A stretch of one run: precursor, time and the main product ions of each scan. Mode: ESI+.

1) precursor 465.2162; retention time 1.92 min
BEGIN PEAKS
235.1467=1.000
331.1433=0.550
465.2220=0.365
220.1271=0.294
237.1624=0.271
259.0126=0.227
213.0527=0.172
313.1323=0.126
281.1055=0.124
223.1498=0.108
409.1059=0.105
313.1451=0.084
197.0704=0.083
195.0449=0.076
113.0048=0.070
225.0629=0.066
129.0676=0.065
236.1596=0.050
END PEAKS

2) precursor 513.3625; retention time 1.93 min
BEGIN PEAKS
457.1497=1.000
513.3611=0.810
495.3512=0.065
184.0732=0.063
186.0777=0.045
185.0759=0.045
END PEAKS

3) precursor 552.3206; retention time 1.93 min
BEGIN PEAKS
552.3176=1.000
88.1138=0.298
492.1533=0.095
451.1586=0.089
455.1412=0.076
119.0879=0.044
437.1666=0.037
535.2945=0.034
511.2020=0.027
496.2537=0.026
479.1671=0.026
100.1159=0.024
535.3196=0.021
532.3356=0.020
264.2694=0.019
435.1813=0.019
237.1613=0.018
184.0711=0.018
END PEAKS

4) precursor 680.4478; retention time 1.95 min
BEGIN PEAKS
680.4446=1.000
620.3239=0.137
548.2910=0.115
620.2896=0.114
663.4373=0.071
620.1768=0.069
184.0750=0.065
620.2529=0.061
591.1872=0.060
515.3301=0.056
262.0760=0.040
663.4749=0.032
622.3989=0.031
540.3129=0.028
540.3358=0.028
532.3211=0.028
510.3535=0.028
132.1366=0.021
END PEAKS

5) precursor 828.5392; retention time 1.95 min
BEGIN PEAKS
828.5341=1.000
532.3276=0.087
548.2996=0.078
489.2202=0.048
532.3539=0.041
397.2117=0.038
104.1071=0.035
510.3503=0.022
492.2687=0.021
445.2213=0.020
553.2583=0.017
473.2642=0.016
810.5270=0.014
263.1315=0.012
119.0897=0.010
533.3464=0.008
END PEAKS

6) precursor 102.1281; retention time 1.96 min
BEGIN PEAKS
102.1298=1.000
60.0481=0.433
60.0844=0.280
58.0693=0.025
END PEAKS

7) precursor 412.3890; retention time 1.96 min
BEGIN PEAKS
412.3876=1.000
59.0628=0.582
100.1134=0.185
END PEAKS

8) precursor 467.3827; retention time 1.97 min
BEGIN PEAKS
467.3825=1.000
59.0633=0.223
404.3599=0.033
239.1434=0.030
327.2910=0.019
407.1705=0.015
407.2577=0.015
407.0834=0.013
END PEAKS

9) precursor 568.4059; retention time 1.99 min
BEGIN PEAKS
510.3541=1.000
568.4048=0.156
184.0736=0.148
492.3444=0.069
END PEAKS

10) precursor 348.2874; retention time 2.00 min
BEGIN PEAKS
348.2895=1.000
330.9972=0.410
331.2716=0.312
113.0604=0.302
254.9977=0.223
252.9945=0.205
176.9880=0.186
331.0152=0.117
98.9841=0.114
313.2457=0.104
313.2668=0.095
98.9888=0.058
307.1994=0.056
220.1230=0.048
100.1107=0.032
55.0564=0.032
174.9923=0.028
235.1504=0.016
END PEAKS

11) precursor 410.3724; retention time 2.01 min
BEGIN PEAKS
410.3720=1.000
59.0634=0.329
392.3282=0.070
374.3099=0.039
151.0735=0.031
294.2052=0.030
280.1920=0.028
393.3107=0.026
308.2310=0.025
336.2626=0.024
393.2562=0.024
237.1447=0.024
375.2484=0.021
132.1389=0.020
166.0927=0.017
239.1398=0.017
165.0882=0.017
352.3141=0.017
END PEAKS

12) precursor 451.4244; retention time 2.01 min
BEGIN PEAKS
434.1549=1.000
352.3198=0.309
451.4256=0.232
100.1136=0.103
335.2944=0.078
378.0947=0.048
433.1511=0.042
END PEAKS

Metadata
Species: Rattus norvegicus
Study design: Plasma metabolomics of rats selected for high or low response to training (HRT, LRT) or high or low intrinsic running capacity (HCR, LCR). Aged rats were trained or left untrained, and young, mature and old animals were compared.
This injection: method: RP LC-QTOF; material: plasma; strain: high responder to training (HRT); time: 106 week of age; treatment: untrained control; sex: Female
Study: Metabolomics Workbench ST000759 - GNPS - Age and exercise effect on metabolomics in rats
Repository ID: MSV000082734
